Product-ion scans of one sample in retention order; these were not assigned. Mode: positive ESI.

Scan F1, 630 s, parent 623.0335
125.9914/15
269.9350/14
289.9441/15
290.9274/10
291.9398/16
329.9565/10
331.9536/26
333.9489/9
351.9611/16
353.9560/11
393.9709/43
413.9771/25
415.9724/20
455.9879/23
475.9927/27
477.9904/45
540.0056/74
541.0096/9
558.0172/29
623.0305/100

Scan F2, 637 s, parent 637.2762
81.0698/4
83.0854/4
95.0854/5
97.1010/3
98.9841/11
109.1011/2
121.1007/4
135.1167/3
155.0102/31
173.0208/4
211.0363/3
229.0471/5
234.9765/5
237.2217/2
247.0576/6
309.0132/3
311.2579/100
312.2614/20
313.2662/2
447.2491/2
619.2635/4
637.2751/4

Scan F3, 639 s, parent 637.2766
81.0697/4
83.0851/4
95.0854/4
97.1010/3
98.9840/12
121.1012/4
135.1169/4
155.0102/34
173.0210/3
211.0363/3
229.0471/5
234.9772/5
247.0579/6
291.0030/2
309.0133/4
311.2580/100
312.2617/19
313.2653/2
619.2646/4
637.2729/4

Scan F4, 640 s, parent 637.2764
81.0702/3
83.0853/4
95.0854/4
97.1012/3
98.9838/12
109.1015/2
121.1011/4
135.1166/3
155.0103/34
173.0211/4
211.0371/3
229.0479/5
234.9771/5
237.2211/2
247.0573/6
291.0031/2
309.0131/4
311.2582/100
312.2617/18
313.2670/2
619.2627/5
637.2744/4

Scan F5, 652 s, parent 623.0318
125.9905/12
155.0118/8
186.9630/8
269.9364/11
289.9438/19
290.9261/14
291.9374/11
299.2595/9
309.9517/7
311.9472/7
329.9579/9
331.9557/26
351.9600/24
353.9547/11
391.9760/9
393.9715/49
395.9653/8
413.9768/32
415.9730/19
455.9868/28
457.9831/12
475.9940/39
477.9900/41
540.0051/83
541.0063/10
558.0159/34
623.0317/100

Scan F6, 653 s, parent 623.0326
125.9913/15
155.0107/12
186.9617/6
267.9413/8
269.9373/11
274.9323/6
287.9474/9
289.9420/16
290.9272/12
291.9395/12
311.9511/8
329.9630/8
331.9531/33
333.9491/9
349.9630/6
351.9604/18
353.9536/10
373.9636/9
393.9701/42
413.9769/29
415.9731/22
455.9878/28
457.9848/10
475.9946/32
477.9901/41
540.0068/70
541.0098/11
558.0170/29
621.2964/10
623.0302/100

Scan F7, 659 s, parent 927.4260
398.0894/4
412.1041/22
440.0988/9
485.1192/10
503.1317/11
650.2977/12
651.3018/5
925.4224/5
927.4216/100

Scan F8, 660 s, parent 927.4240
112.0747/2
398.0898/5
412.1049/21
413.1103/5
440.1000/9
485.1202/8
503.1316/12
622.3035/3
650.2982/11
651.2982/4
709.3303/2
737.3282/4
925.4270/7
927.4227/100

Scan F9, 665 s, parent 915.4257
199.0165/2
370.0927/3
398.0891/4
412.1052/22
413.1084/4
440.0982/9
441.1048/3
485.1198/10
503.1331/12
610.3024/4
638.2971/11
639.2997/4
697.3328/2
725.3259/4
913.4290/7
915.4219/100

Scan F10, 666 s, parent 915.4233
112.0749/2
370.0934/2
398.0908/4
412.1042/23
413.1051/4
440.0994/11
441.1023/2
485.1205/10
486.1240/2
503.1312/10
504.1367/3
610.3050/4
638.2977/9
639.3046/4
697.3344/2
725.3282/3
913.4262/6
915.4221/100

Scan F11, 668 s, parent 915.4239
70.0653/1
112.0750/2
183.0206/2
335.0796/2
370.0928/2
398.0875/4
412.1040/24
413.1100/3
440.0990/10
441.1034/2
485.1200/10
486.1253/2
503.1326/11
504.1344/2
610.3027/3
638.2960/10
639.2982/5
697.3318/2
725.3295/2
913.4247/6
915.4220/100

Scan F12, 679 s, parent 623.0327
125.9912/10
155.0109/13
269.9380/11
287.9469/10
289.9444/23
290.9265/10
291.9395/12
311.9466/12
329.9565/11
331.9544/22
333.9479/10
349.9645/9
351.9622/15
353.9584/11
373.9645/14
393.9701/53
395.9643/9
413.9773/27
415.9743/27
455.9888/33
457.9825/11
475.9934/36
477.9892/44
540.0079/85
541.0102/11
558.0181/32
623.0314/100

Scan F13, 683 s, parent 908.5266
155.0105/2
216.0637/5
254.2476/5
285.2422/71
286.2464/12
365.2087/4
408.2513/6
426.2613/100
427.2648/20
428.2682/3
908.5253/2

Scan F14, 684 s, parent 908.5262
155.0109/2
216.0626/4
254.2487/4
285.2423/67
286.2462/13
365.2104/4
408.2511/6
426.2613/100
427.2644/21
428.2680/2

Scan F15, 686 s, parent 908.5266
155.0102/2
216.0642/3
254.2486/5
285.2424/68
286.2455/12
365.2079/3
408.2516/5
426.2612/100
427.2654/19
428.2686/3

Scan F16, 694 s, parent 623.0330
125.9907/10
155.0103/12
267.9405/9
269.9386/12
289.9434/16
331.9546/26
351.9618/18
353.9576/9
393.9713/45
413.9766/21
415.9732/20
455.9860/29
475.9940/27
477.9908/36
540.0059/81
541.0094/9
558.0151/29
623.0318/100

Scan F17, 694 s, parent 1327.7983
128.0700/3
145.0971/2
191.1037/3
260.1236/9
278.1349/29
279.1371/3
311.2581/23
312.2613/4
345.1773/2
367.2955/10
385.3056/12
386.3103/3
409.3050/2
427.3165/48
428.3198/12
432.2079/8
450.2195/100
451.2231/18
452.2242/4
452.2764/3
469.3269/4
599.4009/17
600.4041/5
686.4323/10
687.4355/4
858.5204/4
876.5276/33
877.5306/13
878.5323/4
1327.7924/92

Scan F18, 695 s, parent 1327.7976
128.0701/3
131.0806/2
145.0975/2
260.1247/9
278.1343/31
279.1381/3
311.2580/22
312.2616/4
367.2955/10
368.2982/2
385.3054/12
427.3169/46
428.3214/11
432.2096/7
450.2194/100
451.2229/17
452.2243/3
452.2777/3
469.3266/3
599.4009/17
600.4048/5
686.4312/9
687.4355/3
858.5143/4
876.5266/28
877.5292/12
878.5301/3
1327.7955/87

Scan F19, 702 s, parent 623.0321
98.9845/10
125.9907/15
155.0096/12
247.9322/9
267.9428/9
269.9371/13
274.9338/9
289.9431/15
290.9284/11
291.9389/10
311.9478/9
331.9543/30
351.9588/15
393.9706/34
413.9760/20
415.9755/19
455.9876/26
457.9838/9
475.9943/28
477.9914/41
540.0067/75
558.0146/24
623.0314/100

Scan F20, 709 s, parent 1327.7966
128.0702/3
191.1033/3
260.1246/7
278.1349/29
279.1384/4
311.2588/14
312.2611/3
367.2971/9
368.2998/2
385.3077/11
386.3082/3
409.3060/3
427.3177/44
428.3223/8
432.2103/8
434.2717/4
450.2201/100
451.2224/18
452.2251/4
452.2785/25
453.2806/5
469.3305/4
599.4017/17
600.4050/5
686.4348/12
687.4386/4
846.5178/4
858.5184/4
859.5255/3
876.5286/33
877.5301/13
878.5336/3
903.5498/7
1297.7883/4
1298.7892/3
1327.7979/92

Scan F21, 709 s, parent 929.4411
112.0754/2
199.0168/2
311.2583/14
398.0871/3
412.1048/19
413.1048/4
440.0992/11
452.2769/21
485.1210/9
486.1232/2
503.1319/10
504.1356/3
624.3219/4
652.3137/9
653.3162/3
739.3486/3
927.4435/7
929.4390/100

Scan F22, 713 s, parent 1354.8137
128.0703/3
131.0815/2
191.1029/3
260.1240/9
278.1348/29
279.1375/3
311.2581/27
312.2620/5
391.2225/2
393.3112/11
394.3149/3
411.3224/11
412.3256/3
432.2090/7
434.2677/15
435.2709/3
450.2195/100
451.2227/20
452.2255/3
452.2771/87
453.2809/21
453.3318/38
454.2829/3
454.3353/12
495.3438/4
625.4168/19
626.4200/6
712.4489/9
713.4521/4
884.5296/4
902.5434/28
903.5450/35
904.5494/13
905.5519/3
1354.8134/63

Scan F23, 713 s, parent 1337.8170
112.0757/8
175.1082/2
244.1285/5
260.1237/6
262.1404/20
278.1343/15
311.2569/6
393.3096/8
411.3220/6
416.2144/5
419.3269/3
432.2100/4
434.2243/78
435.2285/15
437.3372/42
438.3409/10
440.2777/2
450.2194/64
451.2232/11
452.2778/12
453.2784/3
453.3328/28
454.3369/6
609.4229/20
610.4261/5
625.4167/3
696.4543/9
697.4581/3
868.5363/5
869.5383/2
886.5463/40
887.5510/18
888.5539/5
1337.8152/100

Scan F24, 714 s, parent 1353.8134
131.0813/2
191.1030/2
260.1241/7
278.1347/27
279.1370/3
311.2585/5
393.3109/9
394.3146/2
411.3219/10
412.3262/2
432.2082/7
434.2669/2
450.2195/100
451.2228/18
452.2257/3
452.2768/10
453.2795/2
453.3318/43
454.3360/11
495.3442/3
625.4169/19
626.4205/7
712.4487/10
713.4505/4
884.5311/3
902.5423/28
903.5452/13
904.5464/3
1353.8096/78

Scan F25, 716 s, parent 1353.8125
191.1024/2
260.1238/8
278.1348/26
279.1374/3
311.2588/4
393.3106/9
411.3224/9
412.3243/2
432.2089/7
450.2192/100
451.2229/19
452.2266/3
452.2784/7
453.3323/45
454.3358/9
495.3442/4
625.4164/19
626.4200/6
712.4488/10
713.4506/3
884.5328/3
902.5424/31
903.5450/15
904.5452/4
1353.8102/84

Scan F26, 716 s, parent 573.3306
131.0817/5
165.1023/27
183.1134/56
245.0677/25
263.0789/100
264.0819/9
573.3297/62

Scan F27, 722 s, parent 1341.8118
191.1026/2
260.1239/8
278.1343/28
279.1378/4
299.2608/3
393.3120/7
394.3145/2
399.3209/2
411.3216/7
432.2093/7
440.2772/5
441.3322/9
450.2195/100
451.2227/18
452.2268/3
452.2783/3
453.3326/34
454.3366/8
495.3422/2
613.4174/4
625.4175/14
626.4197/4
700.4443/2
712.4467/7
713.4497/3
884.5276/3
890.5444/7
891.5465/4
902.5416/26
903.5436/13
904.5449/3
1341.8097/91

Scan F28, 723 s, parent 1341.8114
128.0701/2
145.0980/2
191.1039/2
260.1239/10
278.1344/31
279.1377/3
373.1721/2
381.3127/2
393.3107/6
399.3222/2
411.3230/8
412.3246/2
432.2096/8
440.2776/5
441.3326/10
442.3368/3
450.2187/100
451.2224/20
452.2274/3
452.2777/4
453.3317/29
454.3365/8
495.3422/2
613.4152/4
625.4174/10
626.4211/4
700.4459/2
712.4471/6
713.4489/2
884.5294/3
890.5423/8
891.5416/4
902.5436/20
903.5435/10
904.5476/3
1341.8083/82

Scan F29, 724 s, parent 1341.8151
128.0702/2
131.0810/2
191.1034/3
260.1240/9
278.1346/31
279.1356/3
299.2593/3
345.1750/2
373.1715/3
393.3114/7
399.3225/2
411.3211/9
432.2083/7
440.2755/5
441.3316/10
442.3328/3
450.2186/100
451.2233/19
452.2770/3
453.3316/31
454.3342/8
495.3415/3
613.4175/5
625.4163/13
626.4174/4
700.4453/3
712.4479/8
713.4508/3
884.5297/3
890.5409/8
891.5481/4
902.5419/24
903.5450/9
904.5489/2
1341.8105/83

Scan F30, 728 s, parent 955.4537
70.0646/1
112.0755/1
183.0206/1
199.0167/2
224.0214/2
242.0340/1
266.0588/1
370.0928/3
384.1090/1
398.0881/5
410.1077/2
412.1039/24
413.1068/5
440.0984/12
441.1036/2
455.1081/1
481.1248/1
485.1207/11
486.1239/3
499.1340/2
503.1311/14
504.1329/3
527.1281/1
650.3326/2
678.3282/10
679.3339/4
737.3685/1
765.3600/3
766.3610/1
937.4417/2
953.4599/6
955.4539/100

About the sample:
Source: Vibrio coralliilyticus
Acquired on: impact II
Extract: dried (lyophilized) material
Material: bacterial culture from coral isolate
Tags: microbeMAAST, Burkholderia, Virbrio
MassIVE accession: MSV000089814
